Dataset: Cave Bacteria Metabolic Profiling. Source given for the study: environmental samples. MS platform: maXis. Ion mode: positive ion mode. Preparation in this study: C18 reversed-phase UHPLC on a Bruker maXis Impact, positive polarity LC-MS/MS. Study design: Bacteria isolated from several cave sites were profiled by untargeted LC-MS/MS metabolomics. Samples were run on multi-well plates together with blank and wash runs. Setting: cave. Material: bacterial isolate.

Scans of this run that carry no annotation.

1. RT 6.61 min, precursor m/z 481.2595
m/z = 481.262 h = 100.0, m/z = 172.095 h = 20.3, m/z = 254.097 h = 11.9, m/z = 367.145 h = 11.2, m/z = 91.053 h = 9.2, m/z = 479.265 h = 9.2, m/z = 200.143 h = 8.7, m/z = 317.150 h = 8.3, m/z = 153.059 h = 8.2, m/z = 438.212 h = 8.2, m/z = 129.102 h = 8.0, m/z = 145.022 h = 8.0, m/z = 249.100 h = 8.0, m/z = 120.079 h = 7.5, m/z = 268.154 h = 7.5, m/z = 263.119 h = 7.4, m/z = 322.168 h = 7.3, m/z = 252.135 h = 7.2

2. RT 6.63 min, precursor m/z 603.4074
m/z = 603.408 h = 100.0, m/z = 601.260 h = 5.7, m/z = 130.086 h = 4.6, m/z = 95.086 h = 4.5, m/z = 181.900 h = 4.5, m/z = 488.574 h = 4.4, m/z = 119.084 h = 4.2, m/z = 172.097 h = 4.2, m/z = 247.082 h = 4.2, m/z = 360.139 h = 4.1, m/z = 80.948 h = 4.0, m/z = 262.185 h = 4.0, m/z = 270.084 h = 4.0, m/z = 333.222 h = 4.0, m/z = 406.067 h = 4.0, m/z = 567.458 h = 4.0, m/z = 597.458 h = 3.9, m/z = 601.404 h = 3.9

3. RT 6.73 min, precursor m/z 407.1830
m/z = 407.182 h = 100.0, m/z = 296.148 h = 69.3, m/z = 172.095 h = 18.4, m/z = 250.140 h = 16.4, m/z = 293.176 h = 13.6, m/z = 93.048 h = 13.3, m/z = 110.075 h = 11.6, m/z = 178.082 h = 11.6, m/z = 278.140 h = 11.6, m/z = 281.192 h = 11.4, m/z = 181.084 h = 11.3, m/z = 182.051 h = 11.1, m/z = 280.956 h = 11.1, m/z = 313.866 h = 11.1, m/z = 119.084 h = 10.9, m/z = 405.250 h = 10.9, m/z = 299.700 h = 10.8, m/z = 330.015 h = 10.8

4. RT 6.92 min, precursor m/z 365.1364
m/z = 365.135 h = 100.0, m/z = 105.035 h = 15.3, m/z = 163.112 h = 11.6, m/z = 257.143 h = 11.0, m/z = 109.063 h = 9.8, m/z = 163.074 h = 9.7, m/z = 121.068 h = 9.4, m/z = 256.112 h = 9.4, m/z = 363.161 h = 9.4, m/z = 117.073 h = 9.3, m/z = 253.130 h = 9.1, m/z = 84.961 h = 9.0, m/z = 179.006 h = 9.0, m/z = 239.142 h = 9.0, m/z = 222.116 h = 8.9, m/z = 123.118 h = 8.8, m/z = 257.080 h = 8.8, m/z = 151.105 h = 8.4

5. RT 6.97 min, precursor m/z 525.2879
m/z = 525.285 h = 100.0, m/z = 269.166 h = 13.1, m/z = 254.101 h = 12.8, m/z = 172.096 h = 11.6, m/z = 189.039 h = 10.2, m/z = 276.198 h = 10.0, m/z = 97.071 h = 8.9, m/z = 284.110 h = 8.6, m/z = 124.937 h = 8.3, m/z = 125.053 h = 7.6, m/z = 126.144 h = 7.6, m/z = 372.971 h = 7.6, m/z = 200.067 h = 7.5, m/z = 294.196 h = 7.3, m/z = 101.061 h = 7.0, m/z = 307.995 h = 7.0, m/z = 365.138 h = 6.9, m/z = 88.040 h = 6.8

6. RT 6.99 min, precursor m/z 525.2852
m/z = 525.287 h = 100.0, m/z = 172.091 h = 10.5, m/z = 365.143 h = 10.5, m/z = 253.088 h = 7.7, m/z = 173.102 h = 6.9, m/z = 245.133 h = 6.9, m/z = 99.079 h = 6.8, m/z = 139.085 h = 6.8, m/z = 196.103 h = 6.7, m/z = 223.146 h = 6.6, m/z = 253.918 h = 6.6, m/z = 503.890 h = 6.6, m/z = 120.079 h = 6.5, m/z = 439.390 h = 6.4, m/z = 130.091 h = 6.3, m/z = 136.126 h = 6.2, m/z = 163.001 h = 6.2, m/z = 212.128 h = 6.2

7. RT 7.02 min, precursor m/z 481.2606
m/z = 481.263 h = 100.0, m/z = 172.096 h = 27.2, m/z = 478.204 h = 9.0, m/z = 73.952 h = 8.4, m/z = 353.209 h = 8.4, m/z = 188.152 h = 8.2, m/z = 257.112 h = 8.1, m/z = 355.267 h = 8.0, m/z = 423.184 h = 7.8, m/z = 202.162 h = 7.5, m/z = 378.218 h = 7.2, m/z = 406.108 h = 7.2, m/z = 269.086 h = 7.1, m/z = 178.127 h = 7.0, m/z = 234.106 h = 7.0, m/z = 254.100 h = 7.0, m/z = 295.192 h = 7.0, m/z = 348.143 h = 7.0

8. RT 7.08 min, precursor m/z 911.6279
m/z = 911.628 h = 100.0, m/z = 254.096 h = 10.0, m/z = 728.746 h = 8.1, m/z = 101.078 h = 7.4, m/z = 533.110 h = 7.4, m/z = 339.232 h = 7.0, m/z = 532.619 h = 6.9, m/z = 99.079 h = 6.6, m/z = 896.755 h = 6.5, m/z = 355.128 h = 6.4, m/z = 317.139 h = 6.3, m/z = 708.296 h = 6.2, m/z = 525.026 h = 6.1, m/z = 548.429 h = 6.1, m/z = 483.955 h = 6.0, m/z = 847.039 h = 6.0, m/z = 104.091 h = 5.8, m/z = 226.962 h = 5.8

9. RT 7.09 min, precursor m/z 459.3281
m/z = 459.328 h = 100.0, m/z = 319.111 h = 11.9, m/z = 265.153 h = 10.4, m/z = 118.064 h = 9.9, m/z = 120.038 h = 9.9, m/z = 159.096 h = 9.2, m/z = 398.762 h = 9.2, m/z = 166.089 h = 8.9, m/z = 396.990 h = 8.7, m/z = 97.061 h = 8.6, m/z = 357.236 h = 8.6, m/z = 279.226 h = 8.5, m/z = 174.088 h = 8.3, m/z = 158.094 h = 8.2, m/z = 185.127 h = 8.2, m/z = 346.110 h = 8.2, m/z = 371.932 h = 8.2, m/z = 236.102 h = 8.1

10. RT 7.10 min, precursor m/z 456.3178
m/z = 205.084 h = 100.0, m/z = 172.096 h = 54.2, m/z = 117.092 h = 37.3, m/z = 337.200 h = 30.2, m/z = 273.164 h = 29.6, m/z = 413.197 h = 29.3, m/z = 175.147 h = 26.8, m/z = 206.112 h = 24.8, m/z = 272.163 h = 24.2, m/z = 139.121 h = 23.9, m/z = 266.197 h = 23.3, m/z = 170.047 h = 22.6, m/z = 429.289 h = 22.6, m/z = 233.190 h = 22.3, m/z = 133.087 h = 22.0, m/z = 417.150 h = 22.0, m/z = 99.079 h = 21.0, m/z = 258.983 h = 21.0

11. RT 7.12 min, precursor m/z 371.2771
m/z = 371.276 h = 100.0, m/z = 369.297 h = 10.8, m/z = 142.957 h = 10.4, m/z = 359.225 h = 9.6, m/z = 121.123 h = 9.4, m/z = 245.239 h = 9.4, m/z = 109.103 h = 9.2, m/z = 165.088 h = 9.2, m/z = 213.097 h = 9.2, m/z = 97.098 h = 9.1, m/z = 187.150 h = 8.9, m/z = 312.329 h = 8.5, m/z = 130.084 h = 8.2, m/z = 325.735 h = 8.2, m/z = 327.237 h = 8.1, m/z = 166.999 h = 8.0, m/z = 183.144 h = 8.0, m/z = 224.123 h = 8.0

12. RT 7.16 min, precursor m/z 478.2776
m/z = 478.276 h = 100.0, m/z = 422.214 h = 24.4, m/z = 301.136 h = 13.0, m/z = 89.059 h = 12.8, m/z = 133.088 h = 11.9, m/z = 349.260 h = 10.8, m/z = 475.306 h = 10.8, m/z = 200.048 h = 10.5, m/z = 259.153 h = 10.1, m/z = 251.177 h = 9.9, m/z = 145.104 h = 9.6, m/z = 128.061 h = 9.5, m/z = 326.654 h = 9.5, m/z = 395.107 h = 9.5, m/z = 164.915 h = 9.3, m/z = 280.157 h = 9.3, m/z = 319.228 h = 9.3, m/z = 327.140 h = 9.3
